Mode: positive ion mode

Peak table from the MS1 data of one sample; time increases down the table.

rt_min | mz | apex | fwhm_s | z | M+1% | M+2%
18.25 | 304.893 | 3.0e1 | 4 | - | - | -
18.25 | 156.967 | 1.9e1 | 3 | - | - | -
18.25 | 260.873 | 1.3e1 | 3 | - | - | -
18.25 | 146.980 | 8.9e0 | 3 | - | - | -
18.25 | 127.971 | 6.1e0 | 5 | - | - | -
18.26 | 291.861 | 2.0e1 | 4 | - | - | -
18.26 | 112.019 | 1.3e1 | 7 | - | - | -
18.26 | 239.903 | 7.1e0 | 6 | - | - | -
18.27 | 276.901 | 2.4e1 | 9 | - | - | -
18.27 | 361.804 | 9.8e0 | 4 | - | - | -
18.29 | 285.886 | 1.1e1 | 4 | - | - | -
18.29 | 305.898 | 7.1e0 | 5 | - | - | -
18.29 | 451.779 | 5.1e0 | 3 | - | - | -
18.29 | 176.970 | 3.0e0 | 5 | - | - | -
18.30 | 133.931 | 4.1e0 | 3 | - | - | -
18.30 | 435.719 | 4.1e0 | 3 | - | - | -
18.31 | 142.852 | 6.1e0 | 5 | - | - | -
18.32 | 184.987 | 1.7e1 | 3 | - | - | -
18.32 | 101.972 | 8.1e0 | 4 | - | - | -
18.32 | 105.962 | 7.1e0 | 4 | - | - | -
18.32 | 103.956 | 4.1e0 | 4 | - | - | -
18.32 | 116.983 | 4.1e0 | 3 | - | - | -
18.32 | 409.784 | 1.2e1 | 2 | - | - | -
18.32 | 101.012 | 3.0e0 | 6 | - | - | -
18.34 | 156.967 | 1.5e1 | 6 | - | - | -
18.35 | 408.794 | 3.1e1 | 4 | - | - | -
18.35 | 111.977 | 2.6e1 | 4 | - | - | -
18.35 | 140.958 | 1.1e1 | 4 | - | - | -
18.35 | 235.865 | 9.1e0 | 4 | - | - | -
18.35 | 115.930 | 3.6e0 | 4 | - | - | -
18.36 | 111.020 | 1.6e1 | 7 | - | - | -
18.36 | 107.952 | 9.1e0 | 5 | - | - | -
18.36 | 109.024 | 4.1e0 | 3 | - | - | -
18.38 | 363.788 | 2.5e1 | 4 | - | - | -
18.38 | 310.855 | 6.1e0 | 7 | - | - | -
18.38 | 253.855 | 4.1e0 | 4 | - | - | -
18.38 | 398.754 | 3.0e0 | 4 | - | - | -
18.38 | 453.780 | 1.7e1 | 10 | - | - | -
18.39 | 159.970 | 4.1e1 | 10 | - | - | -
18.39 | 276.897 | 1.6e1 | 4 | - | - | -
18.39 | 149.954 | 1.5e1 | 6 | - | - | -
18.39 | 146.941 | 1.4e1 | 10 | - | - | -
18.39 | 101.972 | 7.5e0 | 3 | - | - | -
18.39 | 142.384 | 3.0e0 | 2 | - | - | -
18.40 | 131.929 | 5.6e0 | 3 | - | - | -
18.40 | 108.958 | 4.1e0 | 5 | - | - | -
18.41 | 509.708 | 8.1e0 | 4 | - | - | -
18.41 | 236.943 | 7.1e0 | 3 | - | - | -
18.42 | 391.303 | 4.1e0 | 3 | - | - | -
18.43 | 158.003 | 8.1e0 | 3 | - | - | -
18.43 | 239.906 | 4.1e0 | 4 | - | - | -
18.43 | 142.831 | 3.0e0 | 4 | - | - | -
18.46 | 114.971 | 3.1e1 | 5 | - | - | -
18.46 | 140.995 | 1.3e1 | 2 | - | - | -
18.46 | 126.975 | 1.2e1 | 5 | - | - | -
18.46 | 281.062 | 7.1e0 | 5 | - | - | -
18.48 | 363.797 | 1.5e1 | 4 | - | - | -
18.49 | 246.863 | 3.9e1 | 9 | - | - | -
18.49 | 100.934 | 1.3e1 | 3 | - | - | -
18.49 | 187.964 | 1.0e1 | 4 | - | - | -
18.49 | 130.015 | 5.1e0 | 4 | - | - | -
18.50 | 256.887 | 1.1e1 | 4 | - | - | -
18.50 | 110.016 | 7.1e0 | 4 | - | - | -
18.51 | 158.006 | 5.1e0 | 3 | - | - | -
18.52 | 391.280 | 4.1e0 | 4 | - | - | -
18.52 | 161.968 | 3.0e0 | 5 | - | - | -
18.53 | 145.931 | 3.4e1 | 2 | - | - | -
18.54 | 363.793 | 1.2e1 | 4 | - | - | -
18.54 | 182.985 | 3.4e1 | 4 | - | - | -
18.54 | 184.970 | 8.1e0 | 8 | - | - | -
18.54 | 105.969 | 6.1e0 | 4 | - | - | -
18.55 | 303.892 | 1.3e1 | 3 | - | - | -
18.57 | 117.939 | 3.0e1 | 4 | - | - | -
18.57 | 236.942 | 6.1e0 | 7 | - | - | -
18.57 | 187.971 | 5.1e0 | 5 | - | - | -
18.59 | 154.970 | 1.3e1 | 3 | - | - | -
18.59 | 111.025 | 6.1e0 | 2 | - | - | -
18.59 | 124.963 | 5.1e0 | 6 | - | - | -
18.60 | 291.874 | 7.1e0 | 5 | - | - | -
18.60 | 100.506 | 5.1e0 | 4 | - | - | -
18.60 | 105.958 | 4.1e0 | 6 | - | - | -
18.61 | 114.966 | 1.8e1 | 6 | - | - | -
18.61 | 163.942 | 1.4e1 | 6 | - | - | -
18.63 | 261.869 | 5.1e0 | 4 | - | - | -
18.63 | 147.936 | 4.1e0 | 4 | - | - | -
18.63 | 509.738 | 4.1e0 | 4 | - | - | -
18.63 | 301.904 | 3.0e0 | 6 | - | - | -
18.64 | 107.949 | 1.4e1 | 7 | - | - | -
18.64 | 125.971 | 4.1e0 | 3 | - | - | -
18.64 | 183.982 | 3.4e0 | 5 | - | - | -
18.65 | 142.961 | 3.3e1 | 6 | - | - | -
18.65 | 107.955 | 1.0e1 | 5 | - | - | -
18.66 | 139.968 | 3.2e1 | 7 | - | - | -
18.66 | 159.969 | 3.2e1 | 5 | - | - | -
18.66 | 163.942 | 2.5e1 | 4 | - | - | -
18.66 | 158.006 | 1.3e1 | 4 | - | - | -
18.66 | 108.950 | 6.1e0 | 4 | - | - | -
18.67 | 263.865 | 2.2e1 | 5 | - | - | -
18.67 | 112.959 | 1.2e1 | 8 | - | - | -
18.67 | 149.956 | 7.1e0 | 7 | - | - | -
18.68 | 408.782 | 2.2e1 | 3 | - | - | -
18.68 | 176.976 | 4.1e0 | 8 | - | - | -
18.69 | 184.988 | 1.2e1 | 6 | - | - | -
18.70 | 409.770 | 2.0e0 | 4 | - | - | -
18.71 | 186.956 | 3.9e1 | 5 | - | - | -
18.71 | 148.985 | 4.2e0 | 4 | - | - | -
18.73 | 146.942 | 2.4e1 | 13 | - | - | -
18.73 | 102.016 | 5.1e0 | 5 | - | - | -
18.73 | 253.839 | 4.7e0 | 5 | - | - | -
18.73 | 144.950 | 4.6e0 | 5 | - | - | -
18.75 | 114.980 | 1.3e1 | 5 | - | - | -
18.76 | 258.890 | 3.5e1 | 5 | - | - | -
18.76 | 100.933 | 1.1e1 | 7 | - | - | -
18.76 | 406.802 | 5.1e0 | 5 | - | - | -
18.76 | 106.999 | 3.5e0 | 4 | - | - | -
18.77 | 246.867 | 2.3e1 | 5 | - | - | -
18.78 | 241.884 | 1.7e1 | 6 | - | - | -
18.78 | 262.864 | 1.0e1 | 4 | - | - | -
18.80 | 139.965 | 2.7e1 | 3 | - | - | -
18.81 | 116.945 | 5.1e0 | 2 | - | - | -
18.82 | 257.866 | 5.9e0 | 5 | - | - | -
18.82 | 242.879 | 3.0e0 | 2 | - | - | -
18.83 | 163.945 | 1.8e1 | 6 | - | - | -
18.84 | 101.970 | 8.1e0 | 5 | - | - | -
18.84 | 111.968 | 8.1e0 | 5 | - | - | -
18.85 | 107.955 | 1.7e1 | 8 | - | - | -
18.85 | 158.006 | 6.1e0 | 4 | - | - | -
18.86 | 114.971 | 1.6e1 | 5 | - | - | -
18.86 | 115.973 | 9.1e0 | 4 | - | - | -
18.86 | 236.929 | 4.1e0 | 3 | - | - | -
18.87 | 512.828 | 9.1e0 | 5 | - | - | -
18.87 | 242.888 | 4.1e0 | 4 | - | - | -
18.88 | 142.963 | 3.3e1 | 6 | - | - | -
18.89 | 143.962 | 4.0e1 | 8 | - | - | -
18.89 | 246.868 | 2.0e1 | 4 | - | - | -
18.89 | 111.030 | 4.1e0 | 7 | - | - | -
18.90 | 100.932 | 1.4e1 | 6 | - | - | -
18.91 | 137.964 | 7.2e0 | 3 | - | - | -
18.92 | 287.911 | 5.1e0 | 4 | - | - | -
18.93 | 131.938 | 5.1e0 | 4 | - | - | -
18.94 | 246.860 | 1.6e1 | 4 | - | - | -
18.95 | 100.935 | 1.5e1 | 4 | - | - | -
18.96 | 420.806 | 4.1e0 | 4 | - | - | -
18.98 | 512.835 | 8.1e0 | 6 | - | - | -
18.98 | 235.866 | 8.1e0 | 4 | - | - | -
18.98 | 136.948 | 4.1e0 | 2 | - | - | -
18.98 | 243.884 | 3.0e0 | 5 | - | - | -
18.99 | 154.973 | 1.1e1 | 4 | - | - | -
19.00 | 101.938 | 3.0e0 | 4 | - | - | -
19.01 | 139.027 | 5.0e0 | 6 | - | - | -
19.02 | 163.940 | 1.7e1 | 5 | - | - | -
19.03 | 143.959 | 3.9e1 | 5 | - | - | -
19.03 | 107.952 | 1.8e1 | 6 | - | - | -
19.03 | 114.075 | 4.1e0 | 3 | - | - | -
19.04 | 111.982 | 7.1e0 | 3 | - | - | -
19.06 | 186.962 | 3.5e1 | 5 | - | - | -
19.06 | 107.955 | 1.8e1 | 4 | - | - | -
19.06 | 363.806 | 4.1e0 | 5 | - | - | -
19.08 | 217.870 | 3.0e0 | 5 | - | - | -
19.08 | 155.967 | 3.0e0 | 5 | - | - | -
19.09 | 281.045 | 4.1e0 | 4 | - | - | -
19.09 | 143.963 | 3.2e1 | 6 | - | - | -
19.10 | 156.970 | 1.1e1 | 3 | - | - | -
19.10 | 513.815 | 4.1e0 | 4 | - | - | -
19.10 | 139.029 | 4.0e0 | 4 | - | - | -
19.11 | 263.860 | 1.6e1 | 3 | - | - | -
19.12 | 223.072 | 5.1e0 | 3 | - | - | -
19.13 | 101.971 | 5.1e0 | 4 | - | - | -
19.13 | 193.932 | 5.1e0 | 6 | - | - | -
19.13 | 161.970 | 4.1e0 | 7 | - | - | -
19.14 | 107.953 | 1.8e1 | 8 | - | - | -
19.15 | 114.968 | 1.5e1 | 4 | - | - | -
19.15 | 398.776 | 3.0e0 | 4 | - | - | -
19.15 | 146.940 | 2.3e1 | 6 | - | - | -
19.15 | 159.971 | 1.5e1 | 4 | - | - | -
19.16 | 106.999 | 4.1e0 | 8 | - | - | -
19.17 | 143.959 | 3.1e1 | 5 | - | - | -
19.17 | 114.972 | 1.2e1 | 6 | - | - | -
19.18 | 139.963 | 1.9e1 | 4 | - | - | -
19.19 | 135.950 | 3.1e1 | 5 | - | - | -
19.19 | 160.955 | 4.1e0 | 4 | - | - | -
19.20 | 142.966 | 2.4e1 | 12 | - | - | -
19.20 | 184.974 | 6.1e0 | 5 | - | - | -
19.20 | 153.948 | 3.0e0 | 6 | - | - | -
19.22 | 159.975 | 1.5e1 | 5 | - | - | -
19.22 | 235.878 | 7.1e0 | 4 | - | - | -
19.23 | 512.837 | 4.1e0 | 5 | - | - | -
19.24 | 140.962 | 8.2e0 | 7 | - | - | -
19.24 | 117.979 | 2.7e0 | 5 | - | - | -
19.25 | 114.075 | 8.1e0 | 3 | - | - | -
19.25 | 106.993 | 5.1e0 | 6 | - | - | -
19.25 | 186.960 | 3.8e1 | 9 | - | - | -
19.26 | 107.955 | 2.6e1 | 5 | - | - | -
19.26 | 195.916 | 1.2e1 | 8 | - | - | -
19.27 | 139.958 | 1.5e1 | 6 | - | - | -
19.27 | 100.933 | 1.1e1 | 5 | - | - | -
19.29 | 398.750 | 3.0e0 | 6 | - | - | -
19.31 | 193.921 | 6.1e0 | 4 | - | - | -
19.31 | 275.893 | 5.1e0 | 4 | - | - | -
19.32 | 146.939 | 2.0e1 | 4 | - | - | -
19.32 | 134.989 | 4.1e0 | 3 | - | - | -
19.34 | 262.844 | 7.1e0 | 5 | - | - | -
19.34 | 106.996 | 5.1e0 | 5 | - | - | -
19.35 | 118.940 | 3.6e1 | 6 | - | - | -
19.36 | 101.971 | 6.1e0 | 4 | - | - | -
19.37 | 186.958 | 3.7e1 | 3 | - | - | -
19.38 | 139.966 | 1.6e1 | 3 | - | - | -
19.40 | 105.934 | 3.0e0 | 4 | - | - | -
19.41 | 114.077 | 3.0e0 | 4 | - | - | -
19.42 | 156.972 | 8.1e0 | 6 | - | - | -
19.42 | 239.877 | 3.0e0 | 4 | - | - | -
19.44 | 408.788 | 1.2e1 | 4 | - | - | -
19.44 | 149.957 | 5.1e0 | 4 | - | - | -
